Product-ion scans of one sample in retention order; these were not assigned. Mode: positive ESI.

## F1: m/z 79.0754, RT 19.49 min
61.0108:35% 62.0187:8% 62.9901:4% 63.9979:100%.

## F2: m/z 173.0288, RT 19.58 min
111.0441:3% 116.9663:5% 130.9820:10% 131.0857:2% 144.9977:10% 145.1012:2% 155.0702:3% 156.9976:5% 159.0133:100% 173.0291:27%.

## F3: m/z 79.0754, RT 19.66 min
61.0109:35% 62.0187:9% 62.9901:4% 63.9979:100%.

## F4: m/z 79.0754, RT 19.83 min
61.0109:34% 62.0187:9% 62.9901:4% 63.9979:100%.

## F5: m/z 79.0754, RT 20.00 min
61.0109:34% 62.0187:9% 62.9901:4% 63.9979:100%.

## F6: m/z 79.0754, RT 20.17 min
61.0109:35% 62.0187:8% 62.9901:3% 63.9979:100%.

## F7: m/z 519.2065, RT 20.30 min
89.0600:1% 111.0419:1% 127.0368:1% 171.0632:1% 199.0947:1% 407.0810:2% 519.2083:100%.

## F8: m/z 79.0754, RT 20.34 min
61.0108:34% 62.0187:8% 62.9901:4% 63.9979:100%.

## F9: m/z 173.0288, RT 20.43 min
116.9664:5% 130.9821:10% 144.9977:10% 155.0706:3% 156.9978:6% 159.0134:100% 173.0291:27%.

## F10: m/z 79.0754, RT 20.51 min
61.0109:34% 62.0187:8% 62.9901:4% 63.9979:100%.

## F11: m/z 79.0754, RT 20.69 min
61.0109:34% 62.0187:8% 62.9901:4% 63.9979:100%.

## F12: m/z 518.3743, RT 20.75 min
57.0700:4% 59.0494:4% 89.0599:12% 133.0858:5% 518.3751:100%.

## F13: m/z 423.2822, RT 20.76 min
67.0891:3% 80.9477:4% 82.9450:6% 85.1011:4% 89.0599:6% 90.9767:7% 126.0526:4% 132.8599:4% 137.9480:4% 234.8560:3% 254.8504:4% 325.3933:4% 339.7900:4% 347.4061:4% 348.1967:3% 355.1311:5% 380.9171:3% 423.2825:100%.

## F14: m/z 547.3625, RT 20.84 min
57.0702:1% 71.0858:1% 89.0599:3% 133.0864:1% 547.3647:100%.

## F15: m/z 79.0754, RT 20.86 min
61.0108:34% 62.0187:8% 62.9901:4% 63.9979:100%.

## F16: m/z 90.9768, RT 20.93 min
57.6771:25% 58.1209:21% 60.4641:23% 61.5605:21% 65.0388:100% 78.1493:24% 80.3701:26% 82.7596:25% 82.8293:20% 84.4585:20%.

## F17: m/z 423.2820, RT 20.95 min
71.0856:4% 82.9046:3% 82.9450:4% 89.0601:7% 90.9769:11% 114.8403:4% 120.0429:4% 126.9306:3% 156.0419:4% 168.2167:4% 355.1320:8% 423.2834:100%.

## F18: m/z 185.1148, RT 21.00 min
57.0007:4% 101.8690:4% 139.0423:10% 185.1153:100%.

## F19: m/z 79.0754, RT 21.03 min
61.0109:35% 62.0187:9% 62.9901:4% 63.9979:100%.

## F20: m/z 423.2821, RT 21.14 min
57.0702:9% 82.9450:9% 89.0599:9% 90.9769:16% 115.0578:5% 180.9710:5% 309.9597:5% 355.1315:8% 417.7553:6% 423.2831:100%.

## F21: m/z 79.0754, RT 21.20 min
61.0109:35% 62.0187:8% 62.9901:4% 63.9979:100%.

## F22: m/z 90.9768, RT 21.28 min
65.0388:100% 82.9475:31%.

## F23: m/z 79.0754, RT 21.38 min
61.0109:34% 62.0187:8% 62.9901:4% 63.9979:100%.

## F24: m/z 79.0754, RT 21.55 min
61.0109:34% 62.0187:8% 62.9901:4% 63.9979:100%.

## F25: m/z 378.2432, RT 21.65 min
53.9442:3% 81.9723:42% 83.0791:3% 85.9113:3% 88.1245:3% 89.0319:3% 106.9509:3% 213.9334:3% 224.9513:3% 312.1884:3% 319.2610:100% 326.2687:3% 364.1600:4% 378.2443:29%.

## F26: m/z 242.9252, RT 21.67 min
55.0236:20% 56.0334:21% 62.9820:22% 106.9509:100% 110.0201:19% 217.9588:22%.

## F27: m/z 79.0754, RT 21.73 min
61.0109:34% 62.0187:9% 62.9901:4% 63.9979:100%.

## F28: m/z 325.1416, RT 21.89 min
142.9387:100% 325.1424:11%.

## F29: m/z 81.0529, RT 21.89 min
53.0388:1% 54.0422:1% 63.0066:8% 64.0144:2% 64.9859:1% 65.9937:26% 79.0544:2% 81.0529:100%.

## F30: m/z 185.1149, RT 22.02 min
68.9678:5% 139.0426:12% 159.9601:5% 185.1153:100%.

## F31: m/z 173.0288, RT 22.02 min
111.0444:2% 116.9663:5% 130.9820:9% 144.9977:11% 156.9979:5% 159.0134:100% 173.0292:26%.

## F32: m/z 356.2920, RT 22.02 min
81.8870:5% 142.9389:26% 203.1475:5% 209.1147:6% 343.2320:6% 356.2877:100%.

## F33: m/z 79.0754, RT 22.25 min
61.0109:33% 62.0187:8% 62.9901:3% 63.9979:100%.

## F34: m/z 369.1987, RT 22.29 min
90.9768:22% 95.0859:2% 301.2118:100% 324.3272:2% 327.0788:5%.

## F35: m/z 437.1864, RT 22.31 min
90.9768:45% 301.2117:100%.

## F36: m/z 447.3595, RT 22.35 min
51.9686:28% 90.9769:100% 100.1231:26% 106.9507:50% 106.9583:29% 142.9384:28% 158.9641:73% 182.1934:31% 327.7104:29%.

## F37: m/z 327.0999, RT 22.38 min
57.0701:2% 62.9817:2% 89.0597:3% 144.1028:1% 144.9348:2% 148.9712:1% 168.8167:1% 228.2586:1% 237.8539:1% 276.9750:1% 282.2793:1% 327.1002:100%.

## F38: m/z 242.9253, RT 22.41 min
63.0548:20% 106.9509:100% 176.1686:25%.

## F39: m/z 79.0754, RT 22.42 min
61.0108:35% 62.0187:9% 62.9901:4% 63.9979:100%.

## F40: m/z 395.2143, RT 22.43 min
90.9768:13% 187.0581:2% 210.1198:2% 327.1005:65% 327.2271:100%.

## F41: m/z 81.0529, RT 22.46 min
53.0389:1% 54.0422:1% 63.0067:8% 64.0145:2% 64.9859:1% 65.9937:21% 79.0543:2% 81.0530:100%.

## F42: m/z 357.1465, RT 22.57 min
142.0787:2% 142.9383:2% 144.9344:9% 254.2212:2% 311.2963:2% 345.9289:2% 357.1473:100%.

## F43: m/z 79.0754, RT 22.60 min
61.0108:33% 62.0187:8% 62.9901:3% 63.9979:100%.

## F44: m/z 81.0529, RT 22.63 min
53.0389:1% 54.0422:1% 63.0067:8% 64.0145:2% 64.9859:1% 65.9937:22% 79.0544:1% 81.0530:100%.

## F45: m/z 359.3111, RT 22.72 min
90.8752:12% 128.0519:14% 134.9696:13% 185.2382:12% 193.0495:15% 291.9832:13% 320.7055:13% 327.1005:100% 359.3112:36%.

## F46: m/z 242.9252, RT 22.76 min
56.9480:13% 106.9507:100% 131.8936:14% 145.0793:17% 209.0993:21% 209.1090:30% 222.9852:15% 230.0848:15%.

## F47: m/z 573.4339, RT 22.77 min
55.9682:1% 71.0856:1% 73.8971:1% 89.0599:2% 90.9768:2% 243.7844:1% 263.0879:1% 301.2117:2% 403.8023:1% 437.1342:1% 561.1670:1% 573.4351:100%.

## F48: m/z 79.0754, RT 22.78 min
61.0109:33% 62.0187:8% 62.9901:4% 63.9979:100%.

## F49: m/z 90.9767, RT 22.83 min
52.0099:35% 65.0387:100% 76.0638:29%.

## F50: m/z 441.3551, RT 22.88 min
149.0965:1% 171.0054:3% 189.0162:2% 315.1570:11% 441.3544:100%.

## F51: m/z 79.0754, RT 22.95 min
61.0109:34% 62.0187:8% 62.9901:4% 63.9979:100%.

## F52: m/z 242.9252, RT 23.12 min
61.0066:12% 100.0209:12% 106.9508:100% 144.0316:16%.

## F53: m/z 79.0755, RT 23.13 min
61.0109:33% 62.0187:9% 62.9901:3% 63.9979:100%.

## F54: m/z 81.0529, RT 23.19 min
54.0423:1% 63.0066:8% 64.0145:2% 64.9859:1% 65.9937:21% 79.0543:1% 81.0530:100%.

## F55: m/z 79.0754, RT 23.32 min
61.0109:34% 62.0187:9% 62.9901:4% 63.9979:100%.

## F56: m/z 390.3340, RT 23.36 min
51.9933:2% 181.9473:2% 188.8699:2% 210.7761:4% 326.3805:2% 351.6827:2% 360.3238:100% 390.3343:4%.

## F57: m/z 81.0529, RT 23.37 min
53.0389:1% 54.0422:1% 63.0066:7% 64.0144:2% 64.9858:1% 65.9937:21% 79.0543:2% 81.0530:100%.

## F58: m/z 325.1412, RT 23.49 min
142.9387:100% 325.1421:38%.

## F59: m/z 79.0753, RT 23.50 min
61.0109:34% 62.0187:9% 62.9901:4% 63.9979:100%.

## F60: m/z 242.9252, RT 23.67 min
60.9714:13% 72.9899:17% 76.0627:14% 96.1143:15% 106.9508:100% 213.2298:19% 213.2405:14% 229.0016:13%.

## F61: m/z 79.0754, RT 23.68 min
61.0108:34% 62.0187:9% 62.9901:3% 63.9979:100%.

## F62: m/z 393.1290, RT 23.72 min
90.9767:2% 142.9388:53% 325.1422:100% 343.1529:2%.

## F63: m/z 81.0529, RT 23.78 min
53.0389:1% 54.0423:1% 63.0067:7% 64.0145:2% 65.9937:18% 79.0543:2% 81.0530:100%.

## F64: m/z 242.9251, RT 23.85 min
75.9790:15% 106.9507:100% 179.0674:17%.

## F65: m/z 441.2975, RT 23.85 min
171.0059:8% 178.0714:4% 315.1568:20% 422.2163:6% 441.2939:100%.

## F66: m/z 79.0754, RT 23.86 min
61.0109:34% 62.0187:8% 62.9901:3% 63.9979:100%.

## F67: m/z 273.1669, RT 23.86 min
90.9768:10% 273.1674:100%.

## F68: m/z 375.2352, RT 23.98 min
76.1076:1% 122.0751:1% 123.9553:1% 126.1615:1% 177.9374:1% 208.1211:2% 208.1316:2% 259.9631:1% 271.2308:1% 360.8971:1% 375.2356:100%.

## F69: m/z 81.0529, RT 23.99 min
53.0389:1% 54.0423:1% 63.0067:8% 64.0145:2% 64.9860:1% 65.9937:22% 79.0544:2% 81.0530:100%.

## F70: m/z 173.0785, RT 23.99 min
116.9663:4% 130.9821:11% 144.9978:12% 155.0705:3% 156.9977:6% 159.0134:100% 173.0787:75%.

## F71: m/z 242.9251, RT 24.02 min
106.9508:100% 139.0245:17% 208.9940:51%.

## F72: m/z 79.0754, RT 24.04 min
61.0109:34% 62.0187:9% 62.9902:4% 63.9979:100%.

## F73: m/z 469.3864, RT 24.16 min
171.0054:5% 189.0161:2% 329.1726:19% 469.3871:100%.

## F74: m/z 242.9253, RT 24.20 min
57.9339:10% 106.9507:100% 209.0062:20%.

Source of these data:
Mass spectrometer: Q Exactive HF
Preparation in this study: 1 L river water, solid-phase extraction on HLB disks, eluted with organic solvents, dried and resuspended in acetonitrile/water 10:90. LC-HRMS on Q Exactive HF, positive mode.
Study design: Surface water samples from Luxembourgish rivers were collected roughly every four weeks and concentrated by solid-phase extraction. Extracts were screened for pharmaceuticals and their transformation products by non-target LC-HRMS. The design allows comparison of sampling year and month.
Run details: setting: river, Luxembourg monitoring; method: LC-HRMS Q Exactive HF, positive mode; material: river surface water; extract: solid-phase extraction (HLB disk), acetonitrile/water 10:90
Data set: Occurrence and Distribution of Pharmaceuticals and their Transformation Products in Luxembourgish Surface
